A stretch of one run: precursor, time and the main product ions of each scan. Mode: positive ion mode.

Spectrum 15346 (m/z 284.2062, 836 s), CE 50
118.8176 (100), 59.1774 (95), 218.2365 (94), 111.6756 (93), 132.9932 (92)

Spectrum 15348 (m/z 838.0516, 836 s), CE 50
89.0610 (100), 320.2711 (86), 202.0938 (82), 159.5540 (81)

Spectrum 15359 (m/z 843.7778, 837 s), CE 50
3503.0127 (100), 951.8031 (88), 918.0066 (86)

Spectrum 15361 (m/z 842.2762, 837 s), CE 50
2316.0042 (100), 1806.1112 (96), 1735.1454 (90)

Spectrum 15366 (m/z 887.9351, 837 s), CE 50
110.0715 (100), 213.5040 (95), 433.2281 (93), 118.2832 (89)

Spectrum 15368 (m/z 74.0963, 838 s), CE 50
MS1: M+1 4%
74.0964 (100), 46.0651 (10)

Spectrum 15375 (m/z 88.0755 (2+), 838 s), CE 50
88.0757 (100), 70.0651 (45), 43.0178 (20), 43.0541 (8), 78.6136 (8), 85.2188 (8), 79.7589 (8), 80.4094 (7), 41.7809 (7), 73.7482 (7)

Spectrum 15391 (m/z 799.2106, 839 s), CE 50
796.9935 (100), 478.1528 (80)

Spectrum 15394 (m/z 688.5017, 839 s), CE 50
110.0709 (100), 86.0963 (72), 186.8970 (66), 383.0539 (66)

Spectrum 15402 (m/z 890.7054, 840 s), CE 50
767.4464 (100), 654.3594 (92), 866.5028 (56), 768.4421 (54), 621.3472 (51), 655.3640 (49), 553.3083 (39), 467.1877 (38), 820.4860 (38), 668.3814 (37), 637.3140 (37), 693.3847 (36), 760.4258 (33), 772.4134 (33), 813.4226 (33), 441.1941 (32), 749.4494 (32), 773.4417 (31), 554.2950 (30), 445.2132 (29), 620.8430 (29), 400.1618 (28), 727.8986 (28), 828.4464 (27), 524.2375 (25), 527.8019 (25), 728.1581 (24), 430.2497 (22), 513.2551 (20)

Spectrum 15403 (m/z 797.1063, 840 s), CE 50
767.4492 (100), 654.3482 (98), 794.6829 (90), 667.3561 (85), 458.2888 (83), 524.2416 (82), 775.1398 (80), 732.3984 (77)

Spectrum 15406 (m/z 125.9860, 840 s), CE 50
84.9599 (100), 108.0445 (76), 92.0675 (51), 47.9851 (51)

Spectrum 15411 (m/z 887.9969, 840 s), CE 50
110.0719 (100), 856.2021 (52), 648.1617 (45), 563.0091 (44), 294.7771 (42), 160.9029 (40)

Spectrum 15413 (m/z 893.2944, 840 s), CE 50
767.4357 (100), 657.4940 (73)

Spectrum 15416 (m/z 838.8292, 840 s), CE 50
110.0715 (100), 104.2861 (77), 121.0931 (71), 204.3832 (66), 123.2659 (62), 152.4534 (62), 92.9315 (59)

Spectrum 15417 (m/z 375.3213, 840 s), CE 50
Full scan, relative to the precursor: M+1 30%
51.5133 (100), 90.8797 (99), 113.1745 (95), 269.4427 (92), 149.3171 (87)

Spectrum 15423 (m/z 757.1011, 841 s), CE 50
749.6478 (100), 526.0645 (68), 417.3826 (67), 432.6614 (61), 590.1570 (60)

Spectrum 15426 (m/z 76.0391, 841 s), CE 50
65.5871 (100)

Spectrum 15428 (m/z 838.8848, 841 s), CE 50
110.0711 (100), 89.9579 (50), 171.1383 (46), 430.5262 (43)

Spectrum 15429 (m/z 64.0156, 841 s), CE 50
48.9069 (100), 59.9603 (95)

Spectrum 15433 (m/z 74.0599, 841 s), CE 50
46.0651 (100), 74.0602 (6)

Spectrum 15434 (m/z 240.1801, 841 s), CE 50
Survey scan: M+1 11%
228.8260 (100), 124.5799 (88), 104.8471 (85)

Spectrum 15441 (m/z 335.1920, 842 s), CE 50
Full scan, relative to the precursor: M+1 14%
84.0806 (100), 54.6095 (67), 136.4927 (66), 116.0702 (64), 335.1882 (61), 55.8506 (61), 69.7890 (57), 53.4526 (57), 50.1005 (56), 96.8078 (56)

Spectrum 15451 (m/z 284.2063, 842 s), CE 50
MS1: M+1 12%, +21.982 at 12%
127.7366 (100), 141.6593 (87)

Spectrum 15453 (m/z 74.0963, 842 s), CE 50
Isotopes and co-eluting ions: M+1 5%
74.0964 (100), 46.0651 (11)

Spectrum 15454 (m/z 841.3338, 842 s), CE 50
654.3613 (100), 767.4457 (91), 467.1864 (67), 772.4161 (63), 820.4843 (45), 453.2108 (45), 484.2828 (43), 749.4411 (39), 839.4550 (36), 768.4600 (35), 791.4163 (35), 553.3124 (33), 600.2980 (32), 538.2180 (30), 426.7433 (28), 400.1626 (28), 637.3385 (27), 536.2891 (27), 466.2785 (24)

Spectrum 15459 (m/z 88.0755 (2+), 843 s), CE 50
88.0754 (100), 70.0651 (60), 43.0178 (22), 44.3657 (9), 84.7542 (8), 50.2198 (8), 173.7502 (8), 128.3618 (8), 103.4943 (7), 77.7318 (7)

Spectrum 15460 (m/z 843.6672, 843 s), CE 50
843.6649 (100), 572.0022 (57), 705.4358 (55)

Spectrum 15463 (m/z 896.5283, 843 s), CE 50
892.1735 (100), 860.4060 (65)

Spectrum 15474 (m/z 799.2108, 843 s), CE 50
799.3287 (100), 1210.6365 (93), 1155.3868 (82), 799.6436 (82)

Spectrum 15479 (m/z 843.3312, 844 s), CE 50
840.4939 (100)

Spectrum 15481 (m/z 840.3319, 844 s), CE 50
720.3940 (100), 654.1050 (86)

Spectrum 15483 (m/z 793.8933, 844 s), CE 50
531.9180 (100), 211.7251 (97), 86.9368 (92), 110.0709 (84)

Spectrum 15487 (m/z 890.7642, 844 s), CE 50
767.4454 (100), 654.3609 (86), 553.3112 (73), 467.1870 (56), 866.5032 (44), 768.4473 (40), 813.4142 (37), 760.1630 (37), 655.3616 (37), 772.9201 (37), 821.4709 (36), 854.4687 (36), 830.4470 (34), 814.4155 (34), 775.4270 (32), 867.5168 (32), 836.4731 (29), 838.4205 (29), 850.4654 (28), 738.3958 (28), 400.1641 (27), 879.4940 (27), 417.2132 (25), 484.2934 (24), 736.3904 (24), 840.4294 (23), 656.8890 (23), 839.4363 (23), 705.9052 (22), 527.8028 (22)

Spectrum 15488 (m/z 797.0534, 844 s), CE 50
767.4397 (100), 654.3573 (80), 467.1866 (67), 553.3193 (58), 554.2765 (57), 790.8611 (55), 771.1498 (55), 445.4962 (47)

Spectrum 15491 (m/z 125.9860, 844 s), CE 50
108.0441 (100), 95.6726 (72), 72.6729 (69), 73.6085 (65), 55.0113 (64), 51.5280 (62), 58.7876 (60)

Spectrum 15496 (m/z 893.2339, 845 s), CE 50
893.5416 (100), 891.8796 (84), 1064.6246 (60)

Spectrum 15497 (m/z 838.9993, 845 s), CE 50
110.0709 (100), 120.0810 (77), 574.9976 (51), 289.9458 (51)

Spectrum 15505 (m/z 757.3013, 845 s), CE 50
678.3718 (100), 467.1854 (96)

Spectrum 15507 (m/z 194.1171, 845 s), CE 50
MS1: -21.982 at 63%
135.0437 (100), 194.1174 (59), 58.0651 (34), 107.0489 (25), 179.0830 (11)

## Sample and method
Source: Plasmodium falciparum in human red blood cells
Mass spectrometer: Thermo Orbitrap Exploris 240
Sample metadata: health: infected; strain: PfD7-GFP; time: 12 h; dose: 41 µM; material: red blood cells; chromatography: HILIC; Atlantis Premier BEH Z-HILIC (100 x 2.1mm, 1.7um)
Study: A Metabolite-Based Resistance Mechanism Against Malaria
